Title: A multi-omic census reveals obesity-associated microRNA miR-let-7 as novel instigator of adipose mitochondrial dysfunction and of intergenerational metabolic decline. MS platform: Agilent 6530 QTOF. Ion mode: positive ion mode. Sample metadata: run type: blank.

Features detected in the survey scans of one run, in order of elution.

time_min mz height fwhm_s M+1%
1.97 91.505 1.0e3 4 -
1.97 143.993 9.2e2 12 -
1.97 184.985 1.8e3 48 -
1.98 694.137 9.4e2 5 -
1.98 199.988 8.9e2 9 -
1.98 413.264 8.0e2 8 -
1.98 137.092 7.4e2 3 -
1.98 181.986 1.5e3 10 -
1.98 60.986 7.5e2 7 -
1.99 263.075 2.4e3 3 -
1.99 123.054 8.3e2 3 -
1.99 199.027 8.0e2 12 -
1.99 159.968 1.3e3 11 -
2.00 142.054 1.2e3 6 -
2.00 287.888 8.5e2 10 -
2.01 159.006 2.0e3 8 -
2.02 419.315 1.2e3 74 -
2.03 223.069 2.4e3 4 -
2.03 196.097 1.4e3 3 -
2.03 172.959 7.5e2 9 -
2.03 186.075 1.6e3 3 -
2.03 236.936 8.3e2 2 -
2.04 234.953 9.3e2 7 -
2.04 247.942 7.6e2 3 -
2.05 194.118 1.4e3 13 -
2.06 184.058 2.8e3 3 -
2.06 274.125 2.2e3 3 -
2.06 157.020 1.3e3 3 -
2.06 162.075 1.3e3 2 -
2.06 116.071 1.2e3 7 -
2.06 124.087 1.5e3 41 -
2.06 319.052 1.5e3 3 -
2.06 134.080 8.9e2 6 -
2.06 165.006 8.5e2 3 -
2.06 217.101 8.1e2 5 -
2.07 329.008 3.2e3 3 -
2.07 313.038 2.9e3 3 -
2.07 299.047 2.3e3 2 -
2.07 165.010 1.0e3 4 -
2.07 236.940 9.0e2 2 -
2.07 441.293 8.8e2 9 -
2.08 156.044 1.6e3 8 -
2.09 289.068 2.4e3 4 -
2.09 156.969 7.6e2 3 -
2.09 187.056 1.1e3 4 -
2.09 138.962 9.1e2 3 -
2.11 259.068 8.7e2 4 -
2.11 171.996 8.7e2 6 -
2.12 183.989 1.5e3 8 -
2.12 142.056 1.1e3 2 -
2.13 144.035 1.4e3 7 -
2.13 60.047 1.4e3 19 -
2.13 193.929 1.1e3 25 -
2.13 149.951 8.0e2 7 -
2.13 142.085 7.7e2 2 -
2.13 89.007 1.1e3 10 -
2.13 109.944 7.8e2 7 -
2.13 143.961 7.8e2 4 -
2.14 181.988 1.2e3 4 -
2.15 128.068 7.6e2 5 -
2.15 151.035 1.6e3 17 -
2.15 247.942 7.7e2 4 -
2.17 287.887 9.8e2 4 -
2.17 247.945 8.1e2 8 -
2.17 149.985 1.3e3 12 -
2.17 234.949 9.1e2 7 -
2.18 391.283 9.4e2 9 -
2.19 159.969 1.3e3 6 -
2.20 146.068 1.1e3 2 -
2.20 144.036 1.8e3 6 -
2.20 144.980 9.3e2 9 -
2.20 186.976 8.3e2 6 -
2.21 223.993 2.6e3 37 -
2.22 257.967 1.5e3 25 -
2.22 146.071 1.0e3 8 -
2.23 716.117 1.0e3 2 -
2.23 178.122 1.6e3 50 -
2.23 236.938 8.5e2 8 -
2.24 184.984 1.5e3 11 -
2.24 145.039 1.1e3 3 -
2.24 178.991 8.5e2 8 -
2.24 172.956 8.5e2 5 -
2.24 123.059 7.4e2 2 -
2.25 145.034 1.1e3 3 -
2.25 234.953 1.1e3 5 -
2.25 100.157 8.2e2 7 -
2.26 183.987 1.5e3 9 -
2.26 257.972 1.1e3 2 -
2.27 107.089 7.8e2 9 -
2.27 100.934 7.7e2 12 -
2.27 207.985 1.9e3 63 -
2.27 195.993 1.8e3 93 -
2.27 181.987 1.3e3 9 -
2.27 142.091 7.9e2 4 -
2.28 135.102 2.6e3 3 -
2.28 194.118 1.3e3 16 -
2.28 235.021 1.1e3 3 -
2.28 138.966 1.1e3 13 -
2.29 110.010 2.0e3 67 -
2.29 157.084 1.7e3 2 -
2.29 113.963 9.4e2 8 -
2.29 183.092 7.3e2 2 -
2.29 199.987 7.2e2 12 -
2.29 115.527 1.1e3 2 -
2.29 171.992 9.8e2 2 -
2.29 247.942 9.7e2 14 -
2.29 143.131 9.0e2 4 -
2.30 135.100 2.3e3 4 -
2.30 117.092 1.4e3 3 -
2.30 156.046 1.3e3 10 -
2.30 102.127 8.1e2 7 -
2.30 198.002 8.1e2 3 -
2.31 159.004 2.2e3 16 -
2.31 224.130 1.0e3 4 -
2.32 257.967 1.2e3 14 -
2.32 143.959 1.1e3 2 -
2.32 128.068 1.0e3 19 -
2.32 172.960 9.6e2 9 -
2.33 694.136 1.1e3 3 -
2.33 123.056 9.1e2 8 -
2.33 287.889 8.7e2 4 -
2.33 159.006 1.9e3 3 -
2.33 236.941 8.0e2 7 -
2.34 146.068 1.2e3 10 -
2.34 82.023 1.0e3 3 -
2.34 224.127 1.0e3 19 -
2.34 156.046 1.3e3 9 -
2.34 143.129 8.3e2 2 -
2.35 274.126 3.0e3 4 -
2.35 193.931 8.9e2 7 -
2.35 100.154 7.8e2 4 -
2.35 181.989 1.2e3 2 -
2.35 173.080 7.6e2 1 -
2.36 140.965 1.1e3 3 -
2.36 236.937 9.2e2 11 -
2.37 139.964 2.0e3 64 -
2.37 145.035 9.9e2 5 -
2.37 183.094 7.9e2 3 -
2.38 116.975 1.9e3 2 -
2.38 287.886 8.2e2 3 -
2.39 136.058 1.8e3 3 -
2.39 140.963 1.1e3 14 -
2.39 142.056 1.2e3 4 -
2.40 143.959 9.4e2 5 -
2.40 287.891 9.4e2 5 -
2.40 144.981 8.0e2 7 -
2.41 193.928 9.8e2 3 -
2.41 152.026 8.6e2 15 -
2.41 172.959 7.7e2 4 -
2.41 142.086 7.4e2 4 -
2.42 180.990 1.8e3 23 -
2.42 194.117 1.3e3 10 -
2.42 109.944 9.8e2 9 -
2.42 960.968 8.0e2 24 -
2.42 181.987 1.4e3 40 -
2.44 56.943 8.9e2 7 -
2.44 109.076 1.2e3 25 -
2.44 130.967 1.1e3 4 -
2.44 247.946 8.9e2 3 -
2.45 159.005 2.1e3 7 -
2.45 149.987 1.0e3 19 -
2.45 171.992 8.8e2 12 -
2.45 225.998 8.3e2 4 -
2.45 217.104 7.5e2 4 -
2.45 183.987 1.7e3 32 -
2.45 194.984 1.0e3 3 -
2.46 259.126 2.9e3 3 -
2.46 146.070 9.1e2 3 -
2.46 695.142 9.5e2 5 -
2.46 271.917 7.4e2 2 -
2.47 156.042 1.7e3 5 -
2.47 315.998 2.3e3 3 -
2.47 145.037 1.3e3 10 -
2.47 60.050 9.9e2 2 -
2.47 391.287 7.6e2 3 -
2.48 223.995 2.0e3 3 -
2.48 159.967 1.4e3 16 -
2.48 391.283 1.0e3 17 -
2.49 199.989 7.5e2 7 -
2.49 144.036 1.8e3 10 -
2.49 143.127 9.9e2 6 -
2.49 234.951 9.3e2 12 -
2.49 89.007 7.6e2 8 -
2.50 88.511 8.1e2 3 -
2.50 200.995 7.5e2 6 -
2.50 327.025 8.1e2 2 -
2.50 123.054 7.2e2 4 -
2.51 236.113 1.7e3 2 -
2.51 110.012 1.4e3 4 -
2.51 249.028 1.2e3 4 -
2.51 274.068 1.1e3 3 -
2.51 203.031 1.5e3 3 -
2.51 209.038 1.1e3 3 -
2.51 113.963 8.0e2 21 -
2.52 147.066 3.5e3 3 -
2.52 103.039 2.7e3 3 -
2.52 218.994 2.1e3 3 -
2.52 87.046 1.6e3 4 -
2.52 166.077 1.0e3 3 -
2.52 183.100 1.3e3 5 -
